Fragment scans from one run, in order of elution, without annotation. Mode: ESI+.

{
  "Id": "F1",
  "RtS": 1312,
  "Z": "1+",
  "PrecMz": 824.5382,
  "mz": [86.0942, 146.9799, 441.3269, 756.5485, 757.5546, 758.5551, 759.5916, 824.5419],
  "int": [0.06, 0.07, 0.04, 1.00, 0.44, 0.15, 0.04, 0.27]
}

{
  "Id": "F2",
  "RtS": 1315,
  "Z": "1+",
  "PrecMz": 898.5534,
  "mz": [60.0809, 771.4944, 772.4951, 830.5646, 831.5676, 832.5759, 833.5844, 898.5488],
  "int": [0.05, 0.05, 0.05, 1.00, 0.53, 0.19, 0.09, 0.26]
}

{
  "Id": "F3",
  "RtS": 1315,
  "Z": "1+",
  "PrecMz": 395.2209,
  "mz": [98.9724, 156.9793, 158.9747, 158.9946, 169.0518, 173.0106, 175.0010, 313.1644, 314.1676, 357.1461],
  "int": [0.62, 0.71, 0.34, 0.39, 0.53, 0.66, 0.37, 1.00, 0.37, 0.35]
}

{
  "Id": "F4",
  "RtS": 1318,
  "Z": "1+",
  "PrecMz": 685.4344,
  "mz": [71.0490, 103.0721, 186.1237, 213.1108, 413.2053, 424.3198, 483.1893, 499.1573, 538.3734, 685.4348],
  "int": [0.10, 0.10, 0.07, 0.08, 0.05, 0.07, 0.10, 0.06, 0.05, 1.00]
}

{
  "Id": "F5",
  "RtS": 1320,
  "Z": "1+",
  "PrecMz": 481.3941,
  "mz": [90.9749, 98.9844, 164.9264, 187.1439, 267.1543, 288.9193, 358.1506, 410.2903, 441.2965, 481.3993],
  "int": [0.10, 0.07, 0.11, 0.07, 0.12, 0.09, 0.08, 0.07, 0.17, 1.00]
}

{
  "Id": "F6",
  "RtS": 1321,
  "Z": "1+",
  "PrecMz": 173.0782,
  "mz": [88.9113, 133.0529, 145.0731, 145.1121, 146.0848, 146.1522, 161.1190],
  "int": [0.18, 0.14, 0.63, 0.05, 1.00, 0.06, 0.31]
}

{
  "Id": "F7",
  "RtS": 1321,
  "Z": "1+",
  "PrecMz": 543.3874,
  "mz": [81.0319, 250.1467, 269.2064, 271.1361, 297.2424, 340.8513, 357.1464, 486.3376, 511.8364, 543.3856],
  "int": [0.07, 0.07, 0.09, 0.06, 0.06, 0.09, 0.04, 0.04, 0.04, 1.00]
}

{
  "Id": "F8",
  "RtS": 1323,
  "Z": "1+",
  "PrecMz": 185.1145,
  "mz": [72.0794, 84.9470, 98.9363, 98.9611, 99.9683, 100.9569, 101.9641, 104.9272, 130.1592, 139.0056],
  "int": [0.09, 0.11, 0.14, 1.00, 0.34, 0.19, 0.16, 0.12, 0.67, 0.11]
}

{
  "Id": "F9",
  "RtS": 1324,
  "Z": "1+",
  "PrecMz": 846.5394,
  "mz": [86.0948, 162.9560, 163.9572, 216.1467, 507.2246, 721.4742, 780.5502, 781.5517, 787.4627, 846.5381],
  "int": [0.07, 0.07, 0.06, 0.05, 0.08, 0.08, 1.00, 0.24, 0.16, 0.75]
}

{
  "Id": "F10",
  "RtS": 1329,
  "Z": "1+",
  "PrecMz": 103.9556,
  "mz": [60.0793, 61.0858, 62.9260, 62.9341],
  "int": [1.00, 0.23, 0.11, 0.06]
}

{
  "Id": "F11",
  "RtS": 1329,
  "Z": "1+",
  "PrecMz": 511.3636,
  "mz": [80.9490, 210.1048, 270.0989, 283.2603, 306.8906, 341.2878, 357.1452, 367.2446, 369.2208, 423.7316],
  "int": [0.85, 0.64, 0.63, 0.74, 0.96, 0.86, 1.00, 0.66, 0.58, 0.84]
}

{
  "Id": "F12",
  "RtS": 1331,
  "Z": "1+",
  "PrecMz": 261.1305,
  "mz": [62.9833, 64.9768, 88.0747, 136.9680, 143.0676, 227.9697, 259.2955, 261.1315],
  "int": [0.16, 0.09, 0.06, 0.03, 0.06, 0.01, 0.01, 1.00]
}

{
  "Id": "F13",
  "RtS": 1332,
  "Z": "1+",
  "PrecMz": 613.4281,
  "mz": [71.0849, 133.0876, 192.8940, 270.2782, 283.2619, 415.2516, 439.3211, 546.3334, 577.9731, 613.4273],
  "int": [0.04, 0.04, 0.03, 0.03, 0.03, 0.03, 0.03, 0.03, 0.06, 1.00]
}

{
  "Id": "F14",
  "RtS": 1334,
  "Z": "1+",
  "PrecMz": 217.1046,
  "mz": [80.9474, 80.9759, 80.9895, 82.9419, 97.0742, 105.0689, 110.9738, 143.0748, 163.1136, 217.1034],
  "int": [1.00, 0.07, 0.07, 0.76, 0.37, 0.55, 0.29, 0.21, 0.47, 0.40]
}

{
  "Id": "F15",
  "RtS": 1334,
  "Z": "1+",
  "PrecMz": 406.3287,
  "mz": [90.9755, 156.1726, 186.9139, 201.0407, 221.1105, 238.0661, 250.1780, 360.3218, 361.3253, 406.3270],
  "int": [1.00, 0.32, 0.42, 0.31, 0.30, 0.60, 0.56, 0.74, 0.35, 0.99]
}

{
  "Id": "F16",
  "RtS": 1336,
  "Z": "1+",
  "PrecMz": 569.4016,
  "mz": [81.0283, 117.0894, 139.0348, 185.1885, 203.1057, 331.2019, 406.2835, 435.2693, 445.9355, 569.4019],
  "int": [0.03, 0.02, 0.02, 0.03, 0.04, 0.02, 0.03, 0.03, 0.02, 1.00]
}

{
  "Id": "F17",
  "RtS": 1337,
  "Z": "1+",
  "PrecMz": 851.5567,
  "mz": [86.0948, 122.0983, 351.1746, 724.4918, 782.5743, 783.5672, 784.5701, 785.5796, 803.1912, 851.5555],
  "int": [0.04, 0.05, 0.05, 0.06, 0.04, 1.00, 0.44, 0.06, 0.05, 0.34]
}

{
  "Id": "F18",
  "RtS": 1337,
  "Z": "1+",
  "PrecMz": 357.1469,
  "mz": [72.0795, 90.9762, 91.0183, 107.0853, 147.0115, 175.0963, 184.0466, 271.2723, 298.1570, 357.1445],
  "int": [0.48, 1.00, 0.04, 0.19, 0.14, 0.19, 0.05, 0.06, 0.05, 0.47]
}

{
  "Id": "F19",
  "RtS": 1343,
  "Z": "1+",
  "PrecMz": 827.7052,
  "mz": [60.0814, 86.0981, 430.9091, 575.4986, 626.5357, 647.4995, 771.4924, 772.4870, 807.8864, 827.7065],
  "int": [0.07, 0.12, 0.10, 0.06, 0.07, 0.39, 1.00, 0.07, 0.06, 0.81]
}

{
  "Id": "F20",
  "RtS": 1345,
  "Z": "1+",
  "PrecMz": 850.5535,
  "mz": [599.4963, 723.4936, 782.5647, 783.5671, 784.5731, 850.5513],
  "int": [0.05, 0.08, 1.00, 0.51, 0.15, 0.31]
}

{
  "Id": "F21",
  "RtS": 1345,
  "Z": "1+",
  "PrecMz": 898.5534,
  "mz": [647.5016, 771.4942, 830.5641, 831.5681, 832.5704, 898.5546],
  "int": [0.05, 0.09, 1.00, 0.80, 0.13, 0.26]
}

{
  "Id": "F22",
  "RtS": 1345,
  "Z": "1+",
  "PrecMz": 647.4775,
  "mz": [207.1327, 208.1037, 222.1215, 255.0561, 263.1812, 448.3717, 503.3014, 539.6725, 573.2857, 647.4782],
  "int": [0.08, 0.09, 0.13, 0.08, 0.08, 0.10, 0.10, 0.07, 0.08, 1.00]
}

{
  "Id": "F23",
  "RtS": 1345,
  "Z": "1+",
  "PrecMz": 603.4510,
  "mz": [131.0466, 334.9131, 429.2608, 452.3457, 477.1256, 489.3592, 535.3626, 535.4162, 536.1934, 603.4487],
  "int": [0.09, 0.08, 0.04, 0.04, 0.04, 0.05, 0.04, 0.04, 0.04, 1.00]
}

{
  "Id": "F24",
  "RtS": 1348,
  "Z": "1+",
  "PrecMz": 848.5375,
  "mz": [723.4902, 780.5479, 781.5517, 782.5650, 783.5685, 848.5391],
  "int": [0.08, 0.45, 0.19, 1.00, 0.34, 0.10]
}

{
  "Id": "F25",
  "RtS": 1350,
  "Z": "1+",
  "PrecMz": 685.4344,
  "mz": [87.0430, 231.1903, 288.9202, 327.9286, 341.0151, 429.0863, 432.7860, 559.2797, 647.5026, 685.4341],
  "int": [0.05, 0.02, 0.03, 0.03, 0.02, 0.03, 0.02, 0.02, 0.02, 1.00]
}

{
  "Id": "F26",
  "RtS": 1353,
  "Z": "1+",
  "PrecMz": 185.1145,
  "mz": [74.0953, 84.9448, 98.9615, 99.9693, 100.9577, 123.0107, 124.1177, 126.9660, 130.1589, 131.1612],
  "int": [0.20, 0.13, 1.00, 0.57, 0.73, 0.12, 0.25, 0.15, 0.60, 0.08]
}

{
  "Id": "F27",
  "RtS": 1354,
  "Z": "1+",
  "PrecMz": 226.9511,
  "mz": [81.0685, 90.9757, 91.8790, 105.0695, 115.9763, 158.8846, 161.8022, 163.1248, 171.1049, 172.0511],
  "int": [0.33, 1.00, 0.45, 0.48, 0.37, 0.22, 0.09, 0.69, 0.20, 0.25]
}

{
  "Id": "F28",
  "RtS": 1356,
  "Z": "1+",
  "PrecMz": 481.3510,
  "mz": [67.0524, 111.0440, 205.0832, 217.1162, 265.1154, 311.1797, 365.2836, 380.8774, 450.2240, 481.3491],
  "int": [0.08, 0.06, 0.06, 0.05, 0.07, 0.06, 0.15, 0.08, 0.07, 1.00]
}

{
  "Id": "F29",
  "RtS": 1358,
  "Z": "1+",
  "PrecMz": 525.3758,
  "mz": [73.0282, 155.0401, 223.1610, 231.9395, 319.6934, 341.3010, 389.9008, 411.2755, 447.1498, 525.3772],
  "int": [0.13, 0.19, 0.07, 0.08, 0.12, 0.10, 0.09, 0.08, 0.07, 1.00]
}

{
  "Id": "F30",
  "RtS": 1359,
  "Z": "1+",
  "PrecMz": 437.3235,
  "mz": [90.9767, 109.0446, 124.9998, 146.9998, 220.1662, 220.9323, 295.1915, 321.1926, 369.2056, 437.3246],
  "int": [0.25, 0.36, 0.27, 0.24, 0.19, 0.34, 0.12, 0.15, 0.25, 1.00]
}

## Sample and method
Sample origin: Homo sapiens
MS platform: 6540 Q-TOF LC/MS
This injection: material: MAIT cells (CD161+ TCR Va7.2+), intracellular extract; time: 16 h; treatment: IL-12/IL-18 cytokines
Dataset: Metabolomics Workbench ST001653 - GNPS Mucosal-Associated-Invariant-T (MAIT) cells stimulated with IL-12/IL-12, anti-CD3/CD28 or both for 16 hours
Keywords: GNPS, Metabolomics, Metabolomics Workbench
